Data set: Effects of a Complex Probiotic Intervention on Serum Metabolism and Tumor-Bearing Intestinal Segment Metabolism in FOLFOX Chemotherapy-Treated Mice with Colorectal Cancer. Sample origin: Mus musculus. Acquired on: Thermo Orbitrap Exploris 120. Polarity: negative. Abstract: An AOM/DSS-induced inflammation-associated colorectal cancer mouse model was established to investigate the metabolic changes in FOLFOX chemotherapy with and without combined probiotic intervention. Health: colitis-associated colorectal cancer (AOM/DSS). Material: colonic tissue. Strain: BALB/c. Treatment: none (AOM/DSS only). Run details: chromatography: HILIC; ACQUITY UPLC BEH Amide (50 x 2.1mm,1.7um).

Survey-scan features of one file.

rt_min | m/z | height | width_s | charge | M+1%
0.77 | 160.024 | 1.6e5 | 9 | - | -
0.77 | 90.018 | 1.5e5 | 7 | - | -
0.77 | 934.562 | 1.5e5 | 9 | - | -
0.77 | 342.075 | 1.3e5 | 7 | - | -
0.77 | 146.024 | 1.3e5 | 27 | - | -
0.77 | 162.040 | 1.2e5 | 9 | - | -
0.77 | 259.111 | 1.1e5 | 3 | - | -
0.77 | 121.991 | 9.4e4 | 11 | - | -
0.78 | 381.077 | 5.4e5 | 9 | - | -
0.78 | 364.051 | 5.0e5 | 13 | 1 | 17
0.78 | 187.133 | 4.4e5 | 8 | - | -
0.78 | 846.579 | 3.3e5 | 7 | - | -
0.78 | 293.050 | 2.0e5 | 5 | - | -
0.78 | 470.122 | 1.2e5 | 4 | - | -
0.78 | 320.097 | 1.0e5 | 10 | - | -
0.80 | 211.133 | 1.2e6 | 3 | - | -
0.80 | 147.029 | 9.9e5 | 21 | - | -
0.80 | 183.015 | 8.8e5 | 14 | - | -
0.80 | 511.302 | 5.1e5 | 7 | 1 | 28
0.80 | 169.011 | 3.6e5 | 10 | - | -
0.80 | 297.073 | 3.5e5 | 25 | - | -
0.80 | 234.033 | 1.4e5 | 20 | - | -
0.80 | 166.062 | 1.3e5 | 23 | - | -
0.80 | 184.985 | 1.2e5 | 8 | - | -
0.80 | 182.988 | 1.1e5 | 24 | - | -
0.80 | 382.061 | 1.1e5 | 11 | - | -
0.81 | 112.988 | 8.6e5 | 27 | - | -
0.81 | 254.067 | 2.2e5 | 25 | - | -
0.81 | 130.022 | 1.6e5 | 19 | - | -
0.81 | 471.106 | 1.2e5 | 4 | - | -
0.81 | 807.589 | 1.2e5 | 4 | - | -
0.82 | 391.284 | 9.5e5 | 5 | - | -
0.82 | 111.008 | 7.6e5 | 25 | - | -
0.82 | 82.954 | 2.1e5 | 28 | - | -
0.82 | 347.024 | 1.7e5 | 11 | - | -
0.82 | 830.534 | 1.4e5 | 30 | - | -
0.82 | 164.035 | 1.3e5 | 13 | - | -
0.82 | 314.017 | 1.0e5 | 9 | - | -
0.82 | 272.038 | 9.7e4 | 11 | - | -
0.82 | 122.024 | 9.5e4 | 11 | - | -
0.83 | 171.986 | 1.8e5 | 11 | - | -
0.83 | 255.035 | 1.5e5 | 20 | - | -
0.83 | 890.548 | 1.2e5 | 17 | - | -
0.83 | 122.981 | 1.1e5 | 15 | - | -
0.83 | 185.118 | 9.3e4 | 3 | - | -
0.84 | 287.015 | 5.0e5 | 5 | - | -
0.84 | 80.965 | 1.7e5 | 11 | - | -
0.84 | 206.031 | 1.2e5 | 15 | - | -
0.84 | 827.516 | 1.1e5 | 20 | - | -
0.84 | 250.144 | 1.1e5 | 20 | - | -
0.84 | 385.234 | 9.2e4 | 5 | - | -
0.84 | 281.268 | 8.0e4 | 7 | - | -
0.85 | 465.284 | 4.5e5 | 3 | - | -
0.85 | 393.227 | 3.6e5 | 5 | - | -
0.85 | 513.200 | 3.4e5 | 8 | 1 | 28
0.85 | 237.007 | 3.0e5 | 23 | - | -
0.85 | 456.222 | 1.9e5 | 8 | - | -
0.85 | 468.258 | 1.9e5 | 3 | - | -
0.85 | 405.263 | 1.7e5 | 5 | - | -
0.85 | 671.302 | 9.2e4 | 13 | - | -
0.86 | 165.005 | 9.5e5 | 4 | - | -
0.86 | 154.025 | 3.1e5 | 4 | - | -
0.86 | 198.028 | 3.0e5 | 4 | - | -
0.86 | 315.001 | 2.8e5 | 16 | - | -
0.86 | 282.008 | 2.3e5 | 3 | - | -
0.86 | 311.139 | 1.9e5 | 8 | - | -
0.86 | 143.071 | 1.7e5 | 7 | - | -
0.86 | 74.024 | 1.1e5 | 17 | - | -
0.86 | 139.026 | 1.0e5 | 12 | - | -
0.86 | 365.034 | 8.5e4 | 6 | - | -
0.87 | 145.086 | 3.6e5 | 6 | - | -
0.87 | 331.053 | 1.6e5 | 7 | - | -
0.87 | 363.250 | 1.6e5 | 17 | - | -
0.87 | 179.988 | 1.2e5 | 22 | - | -
0.88 | 149.027 | 2.0e5 | 7 | - | -
0.88 | 567.297 | 1.7e5 | 15 | - | -
0.88 | 83.013 | 1.7e5 | 25 | - | -
0.88 | 265.056 | 1.4e5 | 12 | - | -
0.88 | 191.013 | 1.0e5 | 11 | - | -
0.88 | 255.011 | 9.8e4 | 17 | - | -
0.88 | 213.087 | 8.8e4 | 18 | - | -
0.88 | 867.488 | 7.9e4 | 11 | - | -
0.89 | 232.975 | 2.2e5 | 6 | - | -
0.89 | 271.075 | 1.5e5 | 3 | - | -
0.89 | 204.066 | 1.4e5 | 5 | - | -
0.89 | 96.009 | 1.2e5 | 17 | - | -
0.89 | 114.934 | 1.1e5 | 17 | - | -
0.89 | 184.072 | 1.0e5 | 3 | - | -
0.89 | 469.257 | 8.8e4 | 17 | - | -
0.89 | 287.062 | 8.2e4 | 13 | - | -
0.89 | 156.001 | 7.8e4 | 11 | - | -
0.91 | 257.077 | 9.3e5 | 4 | - | -
0.91 | 320.072 | 6.0e5 | 4 | - | -
0.91 | 152.082 | 3.5e5 | 4 | - | -
0.91 | 85.004 | 1.3e5 | 28 | - | -
0.91 | 851.516 | 1.2e5 | 17 | - | -
0.91 | 828.515 | 8.2e4 | 7 | - | -
0.92 | 117.055 | 1.2e6 | 9 | - | -
0.92 | 497.287 | 9.1e5 | 27 | - | -
0.92 | 101.024 | 4.2e5 | 43 | - | -
